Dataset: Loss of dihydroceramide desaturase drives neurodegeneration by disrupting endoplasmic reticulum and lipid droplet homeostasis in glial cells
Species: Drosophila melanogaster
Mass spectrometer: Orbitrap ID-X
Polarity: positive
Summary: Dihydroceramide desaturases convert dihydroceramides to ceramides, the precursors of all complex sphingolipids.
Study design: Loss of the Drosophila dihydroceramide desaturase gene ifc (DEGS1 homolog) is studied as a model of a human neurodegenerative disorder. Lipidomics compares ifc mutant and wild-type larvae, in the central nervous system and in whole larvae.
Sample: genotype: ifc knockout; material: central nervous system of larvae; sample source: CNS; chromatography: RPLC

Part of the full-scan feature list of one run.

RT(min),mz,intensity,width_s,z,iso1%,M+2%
15.16,770.569,8.0e4,6,1,55,16
15.16,304.888,4.1e4,34,-,-,-
15.22,928.560,9.6e4,7,-,-,-
15.23,703.510,5.7e4,12,-,-,-
15.23,743.240,3.2e4,4,1,56,42
15.24,648.496,3.2e4,7,-,-,-
15.24,716.229,1.5e5,6,1,62,45
15.24,858.482,5.6e4,9,1,62,-
15.24,942.576,3.1e4,7,1,62,-
15.25,702.507,1.3e5,11,-,-,-
15.25,929.563,7.1e4,7,-,-,-
15.25,858.666,3.6e4,6,1,54,-
15.25,745.261,3.4e4,4,1,57,25
15.26,739.525,1.0e5,5,-,-,-
15.26,886.513,9.3e4,8,1,73,-
15.26,728.537,8.6e4,4,-,-,-
15.26,725.510,6.9e4,5,-,-,-
15.26,744.260,4.0e4,6,-,-,-
15.26,650.531,4.0e4,11,-,-,-
15.27,682.475,3.2e4,5,-,-,-
15.28,782.593,1.6e5,5,1,65,18
15.28,754.561,1.2e5,4,1,57,-
15.28,770.584,6.9e4,6,-,-,-
15.28,960.449,3.8e4,7,1,49,-
15.29,938.468,5.7e4,5,1,40,-
15.29,681.472,5.1e4,6,-,-,-
15.29,916.486,3.2e4,3,1,38,-
15.30,649.528,1.0e5,11,-,-,-
15.30,690.507,7.1e4,7,-,-,-
15.30,792.568,7.0e4,51,-,-,-
15.30,861.536,5.7e4,6,-,-,-
15.30,828.629,3.9e4,3,-,-,-
15.30,678.479,3.4e4,6,-,-,-
15.30,820.500,3.2e4,4,-,-,-
15.30,841.643,3.0e4,6,-,-,-
15.30,575.445,5.2e4,9,-,-,-
15.31,827.627,3.8e4,7,-,-,-
15.31,599.504,3.5e4,7,1,53,-
15.32,763.508,1.5e5,7,1,28,-
15.32,448.291,7.2e4,161,-,-,-
